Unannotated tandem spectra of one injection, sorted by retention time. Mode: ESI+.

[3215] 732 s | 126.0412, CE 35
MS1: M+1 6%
-----
(84.9602, 114)
(85.0515, 123)
(91.8891, 80)
(101.0253, 646)
(102.0223, 999)
(102.9381, 121)
(103.0195, 149)
(103.0257, 867)
(118.0352, 116)
(119.0357, 488)
(120.0143, 157)
(120.0326, 652)
(121.0152, 698)
(121.0360, 549)
-----

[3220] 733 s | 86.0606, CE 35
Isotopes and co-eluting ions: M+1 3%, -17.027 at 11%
-----
(58.0659, 21)
(68.0502, 52)
(69.0342, 999)
(86.0606, 474)
-----

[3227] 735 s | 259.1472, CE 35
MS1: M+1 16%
-----
(63.0271, 121)
(147.8523, 126)
(151.0060, 357)
(201.9667, 108)
(209.9681, 132)
(212.9619, 175)
(212.9764, 999)
(217.1587, 137)
(235.9919, 927)
(236.0126, 102)
(245.0144, 191)
-----

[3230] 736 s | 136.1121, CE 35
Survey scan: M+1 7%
-----
(121.0888, 15)
(136.1121, 999)
-----

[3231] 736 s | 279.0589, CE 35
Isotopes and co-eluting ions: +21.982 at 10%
-----
(57.0707, 24)
(66.0350, 22)
(70.0434, 21)
(72.0625, 28)
(90.9775, 24)
(94.1306, 24)
(149.0234, 251)
(174.9854, 40)
(182.0063, 499)
(200.0169, 999)
(201.0004, 35)
(216.8247, 175)
(223.0323, 121)
(232.7797, 24)
(232.9692, 76)
(236.0083, 28)
(238.0325, 165)
(245.0143, 78)
(250.9797, 541)
(252.9302, 28)
(256.0432, 185)
(268.9908, 55)
(273.9630, 30)
(273.9954, 76)
(279.0592, 46)
-----

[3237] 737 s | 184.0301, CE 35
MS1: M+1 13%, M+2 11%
-----
(60.9512, 45)
(86.0970, 46)
(101.9775, 21)
(117.0510, 47)
(118.0351, 37)
(119.9879, 418)
(125.0000, 34)
(135.0614, 47)
(135.9998, 21)
(136.0455, 41)
(136.9964, 106)
(137.9711, 30)
(137.9980, 999)
(143.0037, 84)
(143.0302, 33)
(155.0068, 126)
(155.9816, 22)
(156.0078, 310)
(161.0139, 271)
(161.0406, 88)
(178.0230, 36)
(179.0238, 175)
(179.0511, 30)
(184.0299, 31)
-----

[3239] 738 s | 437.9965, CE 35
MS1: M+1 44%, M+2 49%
-----
(55.9280, 88)
(84.9549, 84)
(102.0364, 88)
(134.1208, 86)
(139.1856, 100)
(215.1932, 866)
(274.9609, 106)
(301.9743, 167)
(363.0109, 169)
(379.0323, 122)
(397.0426, 263)
(415.0209, 147)
(415.0526, 999)
(433.0308, 159)
-----

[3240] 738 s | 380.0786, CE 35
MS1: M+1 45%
-----
(54.9085, 33)
(57.0384, 43)
(64.0757, 35)
(120.0946, 35)
(226.8857, 34)
(246.0306, 45)
(254.0353, 130)
(263.0021, 32)
(267.0673, 49)
(295.0609, 41)
(303.0508, 38)
(311.0569, 539)
(312.0417, 108)
(329.0676, 234)
(330.0519, 105)
(339.0520, 367)
(357.0395, 72)
(357.0628, 802)
(358.0461, 73)
(375.0733, 999)
-----

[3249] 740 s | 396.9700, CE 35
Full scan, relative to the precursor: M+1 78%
-----
(60.9284, 575)
(89.0319, 519)
(137.1292, 665)
(192.9897, 817)
(211.0001, 942)
(216.0055, 999)
(271.2139, 636)
(304.0226, 627)
(374.0423, 875)
-----

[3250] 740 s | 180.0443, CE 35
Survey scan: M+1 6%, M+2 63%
-----
(116.9887, 60)
(134.9990, 904)
(153.0096, 999)
(158.0150, 345)
(176.0256, 507)
-----

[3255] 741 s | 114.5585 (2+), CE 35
-----
(55.0550, 121)
(58.0658, 60)
(69.0706, 180)
(71.0691, 52)
(71.0862, 51)
(72.0815, 999)
(75.0741, 60)
(79.0549, 167)
(81.3112, 49)
(83.9187, 53)
(85.0766, 63)
(96.0812, 108)
(97.0651, 66)
(97.0846, 62)
(98.0969, 149)
(107.9554, 47)
(110.6818, 50)
(123.6680, 54)
(128.5042, 52)
(132.9660, 149)
(150.9767, 261)
(152.8211, 51)
(164.3055, 55)
(168.9873, 67)
(197.9154, 58)
(205.2609, 51)
(218.5391, 145)
(226.1597, 57)
-----

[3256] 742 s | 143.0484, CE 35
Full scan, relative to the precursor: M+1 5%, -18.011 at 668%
-----
(60.9513, 132)
(60.9584, 61)
(94.8770, 31)
(95.0496, 44)
(102.0224, 51)
(102.9862, 29)
(114.1158, 41)
(119.9879, 468)
(120.0237, 28)
(120.0327, 41)
(137.9982, 999)
-----

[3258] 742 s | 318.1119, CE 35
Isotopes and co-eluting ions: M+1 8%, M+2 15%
-----
(128.0561, 47)
(146.0665, 42)
(201.0071, 77)
(208.0639, 70)
(216.0184, 25)
(219.0169, 89)
(226.0739, 29)
(230.0329, 130)
(242.0338, 21)
(248.0436, 485)
(254.0329, 279)
(254.0689, 82)
(268.0484, 85)
(270.0646, 222)
(272.0434, 142)
(272.0797, 258)
(277.0860, 33)
(286.0598, 44)
(288.0746, 169)
(290.0903, 725)
(293.0804, 27)
(295.0957, 730)
(300.0742, 138)
(313.1062, 999)
(318.1096, 151)
-----

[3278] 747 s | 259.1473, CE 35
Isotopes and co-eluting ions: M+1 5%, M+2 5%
-----
(63.0270, 506)
(75.9184, 111)
(85.8839, 93)
(151.0060, 999)
(161.0963, 109)
(187.8864, 114)
(212.9620, 173)
(212.9764, 964)
(217.1586, 205)
(231.1752, 137)
(235.9919, 622)
(245.0149, 148)
-----

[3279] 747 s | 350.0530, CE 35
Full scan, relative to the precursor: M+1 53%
-----
(57.9898, 35)
(62.0946, 40)
(69.0343, 40)
(122.9453, 35)
(125.8788, 36)
(127.0941, 40)
(133.8691, 35)
(136.0620, 50)
(151.0209, 33)
(168.8339, 33)
(234.0162, 44)
(240.0052, 43)
(242.0210, 56)
(247.0004, 126)
(258.0154, 233)
(260.0319, 112)
(276.0265, 69)
(286.0100, 209)
(304.0212, 999)
(304.0523, 62)
(305.9609, 52)
(308.9947, 57)
(322.0318, 901)
(323.9706, 90)
(327.0048, 114)
(327.0372, 324)
(345.0482, 189)
-----

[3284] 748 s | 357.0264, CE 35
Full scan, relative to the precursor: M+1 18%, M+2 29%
-----
(77.0346, 102)
(84.9604, 141)
(143.0817, 128)
(149.0124, 177)
(160.0603, 206)
(161.0122, 268)
(162.9912, 209)
(201.0067, 193)
(215.7620, 999)
(246.0314, 155)
(247.0923, 168)
(264.0417, 464)
(264.9688, 173)
(282.9794, 595)
(286.8938, 137)
(289.9939, 285)
(300.9898, 439)
(304.9044, 247)
(311.0020, 202)
(311.0563, 242)
(330.0538, 132)
(339.0535, 228)
-----

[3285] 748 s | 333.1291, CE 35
-----
(72.0525, 13)
(94.9500, 17)
(140.0018, 19)
(158.0121, 41)
(175.1189, 23)
(186.0081, 16)
(186.1000, 74)
(197.0919, 40)
(199.1078, 38)
(200.1152, 14)
(204.0180, 114)
(211.1074, 28)
(212.1151, 21)
(222.0283, 91)
(227.0340, 19)
(230.1259, 68)
(238.1138, 14)
(241.0815, 22)
(254.0897, 16)
(255.0970, 48)
(256.1049, 13)
(274.1152, 35)
(282.0863, 14)
(300.0943, 29)
(303.1180, 18)
(315.0496, 39)
(318.1052, 17)
(333.1289, 999)
-----

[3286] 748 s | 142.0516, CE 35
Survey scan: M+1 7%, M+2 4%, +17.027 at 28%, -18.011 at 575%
-----
(59.9549, 178)
(72.0319, 67)
(96.0530, 93)
(101.0254, 82)
(118.9916, 273)
(136.0010, 145)
(136.9965, 999)
(137.0020, 634)
-----

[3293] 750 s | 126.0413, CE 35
-----
(58.9990, 79)
(61.0410, 97)
(61.0704, 86)
(68.9062, 76)
(71.9050, 87)
(71.9158, 98)
(82.0020, 88)
(84.0119, 93)
(90.0540, 87)
(100.0248, 107)
(101.0255, 761)
(101.0286, 107)
(102.0224, 946)
(102.9379, 97)
(103.0043, 89)
(103.0257, 999)
(119.0359, 605)
(120.0143, 171)
(120.0327, 622)
(121.0151, 764)
(121.0297, 112)
(121.0360, 645)
-----

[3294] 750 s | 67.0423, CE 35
-----
(52.2357, 803)
(52.3290, 653)
(54.4857, 685)
(57.8618, 719)
(61.9655, 902)
(67.0425, 999)
-----

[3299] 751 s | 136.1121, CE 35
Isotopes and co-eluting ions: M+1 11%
-----
(121.0888, 19)
(136.1121, 999)
-----

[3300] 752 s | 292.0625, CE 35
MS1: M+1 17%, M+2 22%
-----
(200.0255, 43)
(202.0409, 43)
(218.0362, 27)
(219.0197, 23)
(228.0200, 134)
(246.0308, 780)
(264.0413, 999)
(269.0140, 125)
(269.0467, 346)
(287.0572, 403)
(292.0617, 60)
-----

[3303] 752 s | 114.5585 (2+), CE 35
-----
(55.0551, 61)
(58.8128, 48)
(58.9366, 48)
(65.2211, 48)
(66.4116, 51)
(69.0163, 46)
(69.0529, 57)
(69.0705, 93)
(70.0658, 118)
(72.0370, 50)
(72.0815, 999)
(79.0548, 120)
(82.3019, 50)
(85.0764, 52)
(86.0607, 54)
(90.9584, 51)
(96.0812, 144)
(97.0654, 101)
(98.0968, 134)
(109.2181, 49)
(132.9660, 212)
(150.9763, 425)
(156.1584, 45)
(158.5311, 47)
(160.1404, 46)
(168.9868, 67)
(211.4827, 51)
(219.9594, 151)
-----

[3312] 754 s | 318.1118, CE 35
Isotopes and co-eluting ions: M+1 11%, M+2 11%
-----
(128.0558, 41)
(146.0663, 34)
(201.0068, 59)
(219.0175, 100)
(230.0329, 121)
(248.0438, 475)
(254.0332, 239)
(254.0696, 45)
(268.0497, 97)
(270.0645, 186)
(272.0441, 139)
(272.0803, 184)
(277.0868, 37)
(286.0597, 43)
(288.0745, 168)
(290.0905, 676)
(293.0804, 34)
(295.0959, 663)
(300.0748, 52)
(313.1065, 999)
(318.1115, 156)
-----

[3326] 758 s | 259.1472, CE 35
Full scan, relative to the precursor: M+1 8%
-----
(63.0272, 258)
(84.0450, 115)
(114.0942, 115)
(151.0061, 273)
(172.0518, 343)
(200.9534, 116)
(203.1068, 120)
(209.9676, 128)
(212.9656, 159)
(212.9763, 999)
(217.1590, 260)
(229.8468, 113)
(235.9921, 748)
(236.0679, 220)
(243.9418, 110)
(254.0788, 374)
-----

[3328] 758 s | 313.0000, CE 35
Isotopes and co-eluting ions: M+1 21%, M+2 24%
-----
(50.0155, 93)
(56.9952, 117)
(69.0647, 116)
(69.0806, 116)
(91.0547, 999)
(134.9694, 103)
(134.9989, 337)
(149.0232, 346)
(153.0094, 329)
(158.0148, 590)
(176.0252, 838)
(181.0308, 252)
(199.0416, 203)
(236.7758, 104)
(250.0750, 113)
(289.9408, 163)
(308.0168, 118)
-----

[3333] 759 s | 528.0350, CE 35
-----
(126.8360, 130)
(245.0071, 109)
(246.0522, 135)
(291.9613, 112)
(296.9990, 104)
(308.9981, 298)
(399.0291, 999)
(408.1059, 331)
(417.0391, 151)
(422.0450, 283)
(446.0682, 113)
-----

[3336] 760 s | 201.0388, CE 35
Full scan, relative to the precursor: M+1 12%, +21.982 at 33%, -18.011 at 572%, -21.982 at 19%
-----
(50.9698, 62)
(54.9736, 71)
(84.0449, 66)
(98.9846, 218)
(134.9988, 91)
(136.9588, 260)
(136.9965, 556)
(139.0155, 999)
(152.0787, 66)
(153.0098, 106)
(154.9623, 300)
(154.9694, 568)
(155.0070, 494)
(160.0120, 420)
(172.9729, 510)
(172.9801, 118)
(177.9781, 223)
(177.9859, 100)
(178.0049, 165)
(178.0227, 699)
(180.0159, 73)
(181.0844, 65)
(195.9883, 515)
(196.0124, 88)
-----

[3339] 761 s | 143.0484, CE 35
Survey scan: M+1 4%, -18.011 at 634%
-----
(60.9512, 118)
(60.9584, 40)
(95.0499, 36)
(101.9775, 32)
(102.0223, 32)
(114.1155, 26)
(118.0353, 53)
(119.9878, 345)
(120.0332, 41)
(136.0452, 27)
(137.9983, 999)
-----

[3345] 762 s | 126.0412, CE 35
-----
(64.0710, 80)
(69.0221, 98)
(72.0304, 103)
(86.0664, 82)
(100.0248, 89)
(101.0254, 577)
(102.0223, 999)
(103.0048, 113)
(103.0256, 857)
(103.8574, 89)
(111.1130, 82)
(119.0359, 492)
(120.0142, 137)
(120.0327, 780)
(121.0152, 686)
(121.0316, 113)
(121.0360, 644)
(124.0415, 91)
-----

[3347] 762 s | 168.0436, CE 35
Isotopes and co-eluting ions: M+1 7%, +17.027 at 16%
-----
(78.0225, 26)
(84.0119, 76)
(100.0249, 24)
(101.0256, 22)
(102.0224, 788)
(104.0016, 35)
(119.0358, 28)
(120.0327, 679)
(121.9937, 52)
(122.0119, 297)
(125.0381, 52)
(127.0171, 22)
(140.0042, 71)
(140.0224, 160)
(143.0485, 63)
(144.0311, 21)
(145.0096, 192)
(145.0278, 999)
(163.0201, 210)
(163.0383, 347)
(168.0439, 113)
-----

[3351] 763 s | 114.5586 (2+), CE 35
-----
(52.3939, 43)
(55.0550, 98)
(55.7883, 50)
(58.0658, 61)
(66.3087, 49)
(68.9632, 44)
(69.0706, 128)
(70.0658, 111)
(72.0465, 50)
(72.0815, 999)
(72.1376, 47)
(75.2136, 49)
(78.5929, 47)
(79.0548, 164)
(85.7002, 49)
(90.9067, 43)
(96.0812, 101)
(97.0651, 57)
(97.0845, 70)
(98.0969, 111)
(111.1319, 51)
(126.9067, 54)
(132.9662, 128)
(135.0387, 48)
(150.9765, 413)
(164.0465, 50)
(168.9874, 87)
(219.9718, 100)
-----

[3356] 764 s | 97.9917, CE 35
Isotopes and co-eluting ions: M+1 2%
-----
(56.9656, 999)
-----

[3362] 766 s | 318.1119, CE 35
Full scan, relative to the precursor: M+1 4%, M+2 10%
-----
(55.0550, 20)
(128.0558, 44)
(146.0664, 36)
(201.0071, 56)
(219.0166, 124)
(230.0330, 138)
(248.0436, 509)
(254.0329, 303)
(254.0697, 20)
(268.0480, 90)
(270.0646, 227)
(270.2809, 23)
(270.9915, 26)
(271.9301, 21)
(271.9922, 115)
(272.0436, 169)
(272.0798, 191)
(277.0859, 24)
(286.0596, 71)
(288.0750, 152)
(290.0903, 764)
(293.0812, 24)
(295.0086, 53)
(295.0957, 742)
(301.9988, 56)
(313.1064, 999)
(318.1116, 175)
-----

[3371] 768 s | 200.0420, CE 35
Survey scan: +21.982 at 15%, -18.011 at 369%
-----
(66.0112, 86)
(76.9287, 178)
(127.0327, 216)
(134.9991, 147)
(135.0079, 97)
(135.9999, 557)
(149.9660, 90)
(150.9766, 241)
(152.9739, 220)
(153.0096, 141)
(153.9657, 184)
(153.9756, 161)
(154.0105, 822)
(159.0157, 494)
(168.9870, 89)
(171.9765, 232)
(176.0256, 117)
(176.9810, 134)
(177.0264, 999)
(194.9862, 664)
-----

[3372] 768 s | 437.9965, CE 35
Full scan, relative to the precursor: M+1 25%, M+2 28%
-----
(70.9047, 277)
(144.1063, 295)
(167.0475, 331)
(240.8034, 332)
(251.9804, 384)
(274.9597, 999)
(289.1760, 311)
(333.1290, 872)
-----

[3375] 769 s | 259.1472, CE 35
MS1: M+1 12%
-----
(52.0747, 77)
(61.0199, 75)
(84.0450, 128)
(86.0651, 82)
(172.0514, 144)
(189.1650, 85)
(212.9761, 999)
(212.9998, 98)
(217.1593, 106)
(235.9921, 794)
(236.0678, 127)
(241.0807, 83)
(254.0787, 143)
-----

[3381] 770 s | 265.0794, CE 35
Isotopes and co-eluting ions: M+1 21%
-----
(58.0660, 23)
(60.0814, 27)
(65.9125, 21)
(72.0403, 22)
(89.0877, 22)
(104.1075, 49)
(182.9903, 38)
(192.9898, 63)
(201.0014, 53)
(211.0005, 39)
(215.9719, 40)
(216.0060, 42)
(216.0406, 78)
(216.0536, 62)
(224.0529, 38)
(234.0159, 36)
(238.9508, 35)
(242.0637, 999)
(260.0742, 165)
(265.0802, 136)
-----

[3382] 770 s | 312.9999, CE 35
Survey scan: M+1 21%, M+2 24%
-----
(67.0723, 145)
(91.0547, 999)
(134.9989, 356)
(149.0236, 520)
(153.0095, 335)
(158.0147, 675)
(165.1380, 159)
(176.0255, 883)
(181.0310, 319)
(193.1337, 221)
(199.0412, 352)
(202.9597, 128)
(272.0353, 153)
(284.9029, 143)
(289.9261, 181)
(289.9706, 602)
(299.9698, 130)
(307.9378, 235)
(307.9812, 346)
-----

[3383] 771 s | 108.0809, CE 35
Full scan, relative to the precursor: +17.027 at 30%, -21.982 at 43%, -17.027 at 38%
-----
(57.4000, 14)
(60.6142, 15)
(61.3762, 20)
(61.8171, 16)
(61.8189, 15)
(65.4682, 15)
(66.4650, 15)
(66.4802, 18)
(68.3458, 17)
(68.7184, 15)
(72.2628, 17)
(75.4678, 17)
(77.2470, 14)
(90.7849, 15)
(108.0811, 999)
-----

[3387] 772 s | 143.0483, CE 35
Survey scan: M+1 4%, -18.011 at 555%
-----
(60.9512, 136)
(69.0588, 32)
(72.0812, 44)
(85.9927, 34)
(95.0495, 39)
(100.1124, 37)
(102.0223, 40)
(108.0285, 36)
(109.1314, 34)
(118.0355, 60)
(119.9879, 351)
(120.0327, 40)
(136.0455, 39)
(137.9981, 999)
-----

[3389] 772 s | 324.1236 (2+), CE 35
-----
(88.0399, 18)
(97.0287, 47)
(112.0507, 26)
(168.0653, 15)
(215.0101, 28)
(215.0224, 129)
(217.0887, 17)
(226.5861, 17)
(240.0114, 16)
(251.9811, 19)
(252.0230, 27)
(255.0976, 18)
(261.6012, 17)
(262.1050, 44)
(265.0818, 18)
(266.9571, 36)
(269.0937, 18)
(272.6047, 19)
(274.9592, 33)
(278.0996, 31)
(285.1075, 83)
(292.0973, 15)
(294.6170, 32)
(301.0536, 16)
(301.1209, 32)
(314.4328, 15)
(324.1237, 999)
(333.1290, 52)
-----

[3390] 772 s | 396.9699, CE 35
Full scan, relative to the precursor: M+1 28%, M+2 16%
-----
(84.9373, 329)
(104.9795, 347)
(120.0428, 398)
(152.9639, 347)
(192.9896, 999)
(210.9999, 910)
(216.0059, 688)
(234.0160, 704)
(305.9522, 367)
(314.6996, 440)
-----

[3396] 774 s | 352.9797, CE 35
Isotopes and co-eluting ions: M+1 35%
-----
(51.0571, 172)
(192.9895, 999)
(210.9995, 942)
(216.0051, 781)
(226.8870, 217)
(234.0156, 561)
(239.0212, 451)
(278.0879, 182)
(288.9732, 334)
(304.9925, 197)
(305.9866, 188)
(348.0430, 301)
-----

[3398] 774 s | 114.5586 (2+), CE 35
-----
(52.4777, 49)
(54.3067, 55)
(55.0550, 83)
(61.5404, 64)
(66.6772, 56)
(69.0706, 105)
(72.0815, 999)
(72.5107, 50)
(79.0549, 175)
(79.1765, 59)
(85.0768, 57)
(96.0812, 109)
(96.0853, 50)
(98.0968, 170)
(99.4221, 54)
(132.9660, 183)
(139.3271, 53)
(150.9764, 403)
(156.2970, 64)
(166.9195, 51)
(168.9873, 127)
(173.9929, 58)
(220.1327, 200)
-----

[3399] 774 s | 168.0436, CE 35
-----
(78.0226, 30)
(84.0118, 69)
(100.0247, 32)
(101.0253, 20)
(102.0223, 741)
(118.0351, 24)
(120.0326, 608)
(121.9936, 50)
(122.0119, 297)
(125.0380, 49)
(127.0173, 21)
(140.0042, 67)
(140.0224, 167)
(140.0341, 33)
(143.0483, 61)
(145.0097, 148)
(145.0277, 999)
(163.0200, 177)
(163.0381, 324)
(168.0435, 106)
-----

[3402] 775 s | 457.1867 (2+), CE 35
-----
(72.3296, 62)
(78.0127, 55)
(78.5045, 55)
(82.4200, 60)
(88.7641, 52)
(95.0989, 67)
(96.6720, 63)
(126.2584, 61)
(163.8658, 77)
(212.2058, 55)
(251.0647, 53)
(252.9783, 265)
(275.9932, 149)
(278.9590, 72)
(293.9583, 161)
(305.5181, 57)
(333.1288, 999)
(334.1327, 75)
(448.1826, 711)
(448.6833, 123)
(513.2746, 59)
(523.1500, 70)
(563.2335, 98)
(564.1844, 76)
-----

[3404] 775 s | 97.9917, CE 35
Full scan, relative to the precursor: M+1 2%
-----
(56.9656, 999)
-----

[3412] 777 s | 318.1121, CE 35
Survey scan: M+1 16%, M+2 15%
-----
(70.0657, 22)
(128.0557, 51)
(146.0662, 26)
(201.0066, 85)
(219.0172, 99)
(220.0829, 22)
(230.0331, 140)
(248.0436, 480)
(253.9820, 22)
(254.0330, 229)
(268.0488, 93)
(270.0643, 192)
(270.9922, 30)
(271.9920, 97)
(272.0435, 143)
(272.0799, 164)
(277.0493, 20)
(277.0856, 27)
(286.0589, 81)
(288.0748, 181)
(290.0904, 826)
(295.0089, 48)
(295.0959, 693)
(313.1064, 999)
(318.1117, 152)
-----

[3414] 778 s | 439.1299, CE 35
-----
(59.0390, 41)
(106.0168, 38)
(133.0345, 367)
(145.0350, 47)
(151.0450, 279)
(161.0297, 86)
(169.1637, 42)
(175.0452, 501)
(177.0613, 38)
(187.0449, 315)
(189.0606, 186)
(193.0458, 39)
(199.0459, 74)
(201.0606, 414)
(211.0451, 251)
(217.0557, 431)
(229.0559, 80)
(252.9778, 58)
(262.7206, 40)
(277.0765, 170)
(277.0904, 537)
(295.0871, 999)
(318.1038, 118)
(337.0993, 41)
(349.0989, 76)
(363.9730, 85)
(364.9719, 43)
(391.1124, 53)
-----

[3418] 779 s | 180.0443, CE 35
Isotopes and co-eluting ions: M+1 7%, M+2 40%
-----
(116.9886, 69)
(134.9989, 999)
(153.0094, 983)
(158.0149, 347)
(176.0254, 502)
-----

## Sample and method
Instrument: Q Exactive
Run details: material: marine particulate matter on filter; dose: 90 nM; method: HILIC positive mode DDA; latitude and longitude as deposited: 48.15 N, 123.01 W; setting: Puget Sound seawater, 8 m depth, summer; treatment: 13C7,15N-labelled homarine; time: 96 hours
Data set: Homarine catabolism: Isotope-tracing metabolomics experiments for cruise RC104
